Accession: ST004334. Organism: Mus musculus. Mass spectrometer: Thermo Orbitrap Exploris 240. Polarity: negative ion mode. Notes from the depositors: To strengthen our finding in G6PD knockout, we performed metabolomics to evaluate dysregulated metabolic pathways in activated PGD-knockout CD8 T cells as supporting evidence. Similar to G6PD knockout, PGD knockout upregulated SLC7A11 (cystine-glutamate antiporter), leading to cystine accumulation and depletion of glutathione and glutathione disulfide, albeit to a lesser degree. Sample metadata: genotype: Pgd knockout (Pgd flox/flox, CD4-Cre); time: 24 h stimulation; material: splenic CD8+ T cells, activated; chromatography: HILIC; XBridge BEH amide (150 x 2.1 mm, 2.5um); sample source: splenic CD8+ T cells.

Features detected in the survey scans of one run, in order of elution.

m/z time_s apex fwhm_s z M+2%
203.087 138 2.0e5 6 - -
258.240 138 1.9e5 6 - -
300.201 138 1.7e5 4 - -
721.290 138 1.6e5 6 - -
110.976 138 1.6e5 12 - -
499.378 138 1.4e5 4 - -
159.887 138 1.2e5 16 - -
165.021 138 7.8e4 23 - -
134.865 138 7.4e4 14 - -
156.963 138 7.2e5 27 - -
248.894 138 6.9e5 13 - -
894.206 138 6.8e5 5 1 46
690.284 138 6.5e5 7 1 -
703.299 138 5.6e5 6 1 -
256.243 138 5.4e5 6 - -
343.226 138 4.6e5 4 - -
409.089 138 4.5e5 5 - -
351.032 138 4.4e5 5 - -
753.279 138 4.2e5 5 - -
171.103 138 4.0e5 4 - -
497.457 138 3.9e5 5 - -
286.184 138 3.7e5 4 - -
675.268 138 3.1e5 7 - -
968.226 138 2.9e5 4 1 -
510.130 138 2.7e5 5 - -
737.285 138 2.6e5 5 - -
886.504 138 2.2e5 4 - -
434.308 138 2.2e5 5 - -
698.287 138 2.2e5 5 - -
750.305 138 2.2e5 6 - -
249.893 138 2.1e5 15 - -
734.311 138 2.0e5 5 - -
301.239 138 2.0e5 4 - -
914.535 138 2.0e5 4 - -
341.002 138 2.0e5 8 - -
239.201 138 2.0e5 6 - -
317.251 138 1.9e5 7 - -
375.256 138 1.9e5 4 - -
251.890 138 1.8e5 9 - -
365.062 138 1.7e5 4 - -
282.281 138 1.7e5 5 - -
717.279 138 1.6e5 5 - -
312.291 138 1.6e5 8 - -
725.248 138 1.6e5 5 - -
244.897 138 1.4e5 6 - -
353.037 138 1.4e5 4 - -
150.921 138 1.3e5 15 - -
187.098 138 1.3e5 8 - -
115.921 138 1.1e5 8 - -
175.089 138 1.1e5 7 - -
304.771 138 9.9e4 27 - -
483.441 139 7.4e5 4 - -
700.325 139 6.2e5 8 1 -
245.895 139 5.6e5 16 - -
387.096 139 4.5e5 5 - -
718.315 139 4.0e5 10 1 -
277.181 139 2.8e5 4 - -
186.906 139 2.4e5 17 - -
251.202 139 2.3e5 7 - -
697.292 139 1.9e5 4 - -
222.874 139 1.8e5 14 - -
265.218 139 1.3e5 6 - -
654.285 139 1.2e5 8 - -
244.807 139 1.0e5 16 - -
209.949 139 7.1e4 21 - -
134.895 139 6.6e4 6 - -
240.063 140 6.5e5 9 - -
225.186 140 4.3e5 5 - -
695.313 140 4.3e5 6 1 -
124.984 140 4.0e5 11 - -
277.018 140 3.7e5 8 - -
407.294 140 3.2e5 7 3 -
125.900 140 2.8e5 19 - -
239.129 140 2.5e5 6 - -
258.153 140 1.6e5 4 - -
224.871 140 1.6e5 14 - -
179.038 140 1.5e5 31 - -
541.081 140 1.0e5 4 - -
247.892 140 8.0e4 15 - -
183.037 140 7.8e4 10 - -
319.228 141 4.3e5 9 1 -
356.170 141 4.0e5 5 - -
255.630 141 2.7e5 4 - -
250.892 141 2.6e5 12 - -
345.242 141 2.0e5 8 - -
501.216 141 1.7e5 5 - -
674.128 141 1.3e5 6 - -
283.228 141 1.2e5 11 - -
263.023 141 1.1e5 8 - -
253.889 141 8.1e4 7 - -
261.186 141 6.3e4 5 - -
295.228 142 1.8e5 13 - -
408.134 142 1.5e5 12 - -
321.243 142 1.4e5 8 - -
445.367 142 1.2e5 5 - -
162.940 142 1.0e5 10 - -
195.139 142 7.6e4 12 - -
524.111 143 6.4e5 7 1 27
398.362 143 5.5e5 5 1 -
326.270 143 3.9e5 6 1 -
354.299 143 3.5e5 7 1 -
214.833 143 2.9e5 21 - -
407.246 143 2.7e5 6 - -
359.221 143 2.5e5 6 - -
194.082 143 2.2e5 5 - -
282.244 143 1.5e5 6 - -
423.205 143 1.4e5 5 - -
254.212 143 1.3e5 4 - -
433.367 143 1.1e5 5 - -
324.291 143 1.1e5 6 - -
211.170 143 1.0e5 11 - -
290.212 143 1.0e5 4 - -
298.239 143 8.4e4 5 - -
289.217 144 6.6e5 5 1 -
450.091 144 5.0e5 5 1 17
461.398 144 5.0e5 6 1 -
443.246 144 3.0e5 5 - -
467.213 144 3.0e5 7 - -
384.346 144 2.7e5 6 - -
230.155 144 2.2e5 6 - -
600.109 144 2.2e5 6 1 -
150.009 144 2.1e5 4 - -
489.430 144 2.1e5 6 - -
240.197 144 2.0e5 5 - -
395.209 144 2.0e5 4 - -
261.149 144 2.0e5 7 - -
328.162 144 1.9e5 5 - -
221.874 144 1.7e5 13 - -
197.154 144 1.6e5 7 - -
361.236 144 1.5e5 10 - -
352.182 144 1.5e5 5 - -
151.006 144 1.5e5 5 - -
293.212 144 1.3e5 5 - -
750.126 144 1.3e5 7 - -
221.800 144 1.2e5 8 - -
340.284 144 1.2e5 7 - -
273.629 144 9.9e4 10 - -
363.252 144 8.7e4 8 - -
517.337 144 8.4e4 4 - -
523.003 144 8.2e4 6 - -
130.931 145 6.3e5 32 - -
343.168 145 5.6e5 6 1 -
370.331 145 5.5e5 6 1 -
363.183 145 5.0e5 6 - -
359.544 145 4.2e5 6 2 -
521.082 145 3.8e5 6 1 17
402.019 145 3.7e5 7 - -
247.170 145 2.9e5 6 - -
296.295 145 2.5e5 7 - -
263.165 145 2.1e5 7 - -
88.004 145 1.8e5 6 - -
335.107 145 1.3e5 7 - -
191.144 145 1.2e5 5 - -
434.005 145 1.1e5 4 - -
164.084 145 1.0e5 5 - -
370.126 145 1.0e5 11 - -
189.128 145 9.8e4 4 - -
223.872 145 9.6e4 8 - -
307.191 145 9.6e4 5 - -
699.217 145 9.4e4 7 - -
359.013 145 8.3e4 7 - -
441.161 145 8.2e4 5 - -
303.997 145 4.7e4 11 - -
438.025 146 7.4e5 6 1 -
444.190 146 6.6e5 6 1 -
447.063 146 5.7e5 8 1 24
328.285 146 4.3e5 5 - -
335.223 146 3.9e5 7 - -
397.152 146 3.7e5 6 - -
298.046 146 3.7e5 6 - -
212.835 146 3.0e5 19 - -
433.065 146 2.9e5 5 - -
329.170 146 2.9e5 5 - -
526.090 146 2.7e5 5 - -
396.347 146 2.7e5 5 - -
382.194 146 2.5e5 5 - -
407.227 146 2.4e5 4 - -
676.107 146 2.3e5 7 1 -
114.020 146 2.3e5 30 - -
299.044 146 2.2e5 6 - -
474.096 146 2.2e5 7 - -
376.072 146 2.2e5 5 - -
533.406 146 2.2e5 4 - -
295.122 146 2.1e5 5 - -
441.215 146 1.9e5 4 - -
206.168 146 1.9e5 8 - -
92.021 146 1.8e5 5 - -
255.197 146 1.7e5 5 - -
219.175 146 1.7e5 7 - -
230.122 146 1.6e5 6 - -
445.084 146 1.6e5 5 - -
249.149 146 1.5e5 8 - -
223.798 146 1.4e5 13 - -
242.176 146 1.3e5 6 - -
241.039 146 1.3e5 9 - -
507.030 146 1.1e5 6 - -
453.999 146 1.0e5 4 - -
375.029 146 1.0e5 5 - -
74.991 146 9.9e4 7 - -
132.868 146 9.7e4 7 - -
317.072 146 8.3e4 5 - -
431.031 146 7.2e4 4 - -
379.178 146 7.2e4 7 - -
298.166 147 7.5e5 5 1 -
555.339 147 7.1e5 4 1 -
251.165 147 6.7e5 6 1 -
235.134 147 4.8e5 6 - -
730.186 147 4.5e5 4 - -
178.047 147 4.2e5 5 - -
340.160 147 3.8e5 6 - -
667.190 147 3.4e5 4 - -
602.089 147 3.1e5 6 1 23
334.089 147 3.0e5 4 - -
297.170 147 2.9e5 6 - -
167.144 147 2.5e5 6 - -
349.103 147 2.5e5 6 2 -
452.071 147 2.1e5 5 - -
342.299 147 1.9e5 5 - -
323.171 147 1.8e5 5 - -
357.099 147 1.7e5 5 - -
416.021 147 1.6e5 4 - -
149.097 147 1.3e5 4 - -
250.145 147 1.3e5 10 - -
268.264 147 1.3e5 5 - -
389.075 147 1.2e5 4 - -
238.145 147 1.1e5 5 - -
216.830 147 1.1e5 18 - -
386.326 147 1.1e5 6 - -
358.237 147 8.7e4 4 - -
465.015 147 8.5e4 5 - -
227.129 147 8.5e4 6 - -
289.101 147 7.6e4 8 - -
359.046 148 7.1e5 5 1 12
299.026 148 6.5e5 7 - -
371.064 148 5.9e5 6 - -
299.081 148 4.1e5 5 - -
361.185 148 3.5e5 4 - -
301.166 148 3.4e5 4 - -
154.063 148 2.0e5 7 - -
183.139 148 1.2e5 9 - -
373.061 148 1.0e5 5 - -
300.025 148 1.0e5 8 - -
147.012 148 9.8e4 4 - -
588.037 148 8.9e4 4 - -
285.243 148 8.5e4 6 - -
199.134 148 8.2e4 8 - -
254.140 148 6.9e4 4 - -
162.940 148 5.6e4 15 - -
530.066 148 5.5e4 5 - -
417.321 149 4.1e5 6 1 -
415.305 149 3.3e5 5 1 -
414.358 149 2.6e5 5 1 -
528.070 149 2.2e5 8 - -
482.175 149 1.8e5 6 - -
437.290 149 1.8e5 5 - -
227.693 149 1.6e5 7 - -
354.336 149 1.6e5 4 - -
178.815 149 1.5e5 6 - -
176.817 149 1.2e5 5 - -
241.181 149 1.1e5 8 - -
307.122 149 1.0e5 8 - -
372.310 149 1.0e5 6 - -
292.138 149 9.6e4 4 - -
463.306 149 9.4e4 4 - -
225.149 149 9.0e4 12 - -
169.123 149 8.2e4 7 - -
461.290 149 7.7e4 4 - -
267.748 149 7.2e4 7 - -
345.299 149 6.9e4 5 - -
279.196 149 6.4e4 7 - -
269.176 149 5.8e4 5 - -
237.150 150 6.5e5 5 1 -
389.289 150 5.4e5 5 1 -
265.130 150 5.3e5 5 - -
242.056 150 2.4e5 5 - -
325.133 150 1.7e5 4 - -
325.151 150 1.6e5 5 - -
191.108 150 1.4e5 6 - -
209.154 150 1.4e5 5 - -
236.075 150 1.3e5 4 - -
324.432 150 1.1e5 5 - -
487.150 150 1.0e5 7 2 -
193.087 150 9.2e4 8 - -
243.053 150 9.1e4 3 - -
216.106 150 7.0e4 4 - -
177.092 150 6.1e4 6 - -
288.756 150 4.4e4 5 - -
314.161 150 3.8e4 4 - -
221.104 151 7.4e5 5 - -
222.765 151 6.4e5 5 - -
224.763 151 4.6e5 5 - -
115.040 151 3.2e5 9 - -
201.822 151 2.5e5 5 - -
220.767 151 2.1e5 5 - -
281.176 151 1.7e5 5 - -
311.698 151 1.4e5 11 - -
199.824 151 1.4e5 4 - -
313.696 151 1.4e5 12 - -
281.125 151 1.3e5 5 - -
161.100 151 9.6e4 5 - -
290.754 151 9.1e4 5 - -
226.761 151 9.0e4 4 - -
289.748 151 7.1e4 12 - -
203.820 151 6.2e4 4 - -
315.694 151 5.9e4 11 - -
460.185 151 5.8e4 6 - -
143.912 151 5.3e4 8 - -
283.754 151 5.3e4 14 - -
182.825 151 5.1e4 7 - -
309.700 151 5.1e4 9 - -
491.027 151 3.5e4 6 - -
283.254 151 3.4e4 8 - -
289.087 152 3.0e5 6 1 -
163.896 152 1.9e5 11 - -
165.894 152 1.8e5 12 - -
180.842 152 1.7e5 9 - -
178.844 152 1.6e5 10 - -
287.750 152 1.2e5 16 - -
311.223 152 1.0e5 14 - -
283.192 152 3.3e4 6 - -
413.196 153 3.4e5 6 1 -
365.116 153 1.0e5 5 - -
378.052 153 6.2e4 4 - -
514.018 153 6.1e4 5 - -
298.275 153 5.7e4 7 - -
433.011 153 5.4e4 10 - -
257.212 153 4.9e4 5 - -
141.915 153 4.6e4 9 - -
339.199 153 4.1e4 17 - -
227.165 153 3.9e4 7 - -
279.124 154 5.7e5 6 1 -
260.780 154 4.6e5 18 - -
256.784 154 4.1e5 18 - -
145.051 154 2.2e5 6 - -
353.180 154 1.9e5 5 - -
407.632 154 1.7e5 5 2 -
202.091 154 1.4e5 5 - -
219.103 154 1.2e5 5 - -
128.072 154 1.2e5 4 - -
226.145 154 8.0e4 8 - -
262.779 154 7.5e4 19 - -
285.171 154 6.2e4 10 - -
185.082 154 6.2e4 5 - -
356.155 154 6.1e4 4 - -
294.161 154 6.1e4 4 - -
240.875 154 6.0e4 8 - -
278.176 154 5.6e4 5 - -
351.216 154 3.6e4 6 - -
97.029 154 3.4e4 4 - -
158.061 155 5.5e5 10 1 -
236.879 155 3.9e5 8 - -
238.878 155 3.6e5 8 - -
221.118 155 3.2e5 5 - -
454.051 155 2.9e5 6 1 14
155.071 155 1.4e5 5 - -
195.103 155 9.2e4 5 - -
223.097 155 6.2e4 6 - -
162.056 155 4.7e4 6 - -
270.244 155 4.6e4 6 - -
418.138 156 3.4e5 6 1 -
219.864 156 2.3e5 7 - -
445.186 156 1.3e5 5 - -
445.199 156 1.3e5 5 - -
402.627 156 1.2e5 9 - -
448.173 156 8.2e4 5 - -
345.715 156 6.1e4 11 - -
404.625 156 6.1e4 9 - -
223.860 156 3.8e4 7 - -
351.710 156 3.7e4 11 - -
365.098 156 3.4e4 4 - -
267.160 157 3.7e5 5 1 -
294.800 157 2.5e5 9 - -
292.802 157 1.7e5 9 - -
347.714 157 1.6e5 15 - -
349.712 157 1.4e5 11 - -
296.798 157 9.3e4 10 - -
400.629 157 8.2e4 11 - -
213.150 157 7.8e4 10 - -
385.177 157 7.7e4 5 - -
255.226 157 6.7e4 16 - -
243.196 157 6.6e4 4 - -
204.872 157 5.5e4 8 - -
278.001 157 4.1e4 15 - -
283.256 157 3.5e4 11 - -
303.681 158 3.6e5 8 - -
301.683 158 2.8e5 8 - -
311.135 158 1.9e5 5 - -
305.679 158 1.7e5 11 - -
267.822 158 1.2e5 8 - -
284.753 158 1.0e5 10 - -
286.751 158 8.4e4 8 - -
226.062 158 8.3e4 4 - -
265.824 158 8.3e4 11 - -
299.685 158 7.9e4 6 - -
313.239 158 6.8e4 12 - -
301.006 158 6.3e4 7 - -
418.068 158 5.3e4 5 - -
383.731 158 4.6e4 8 - -
151.006 158 4.4e4 4 - -
282.755 158 4.4e4 9 - -
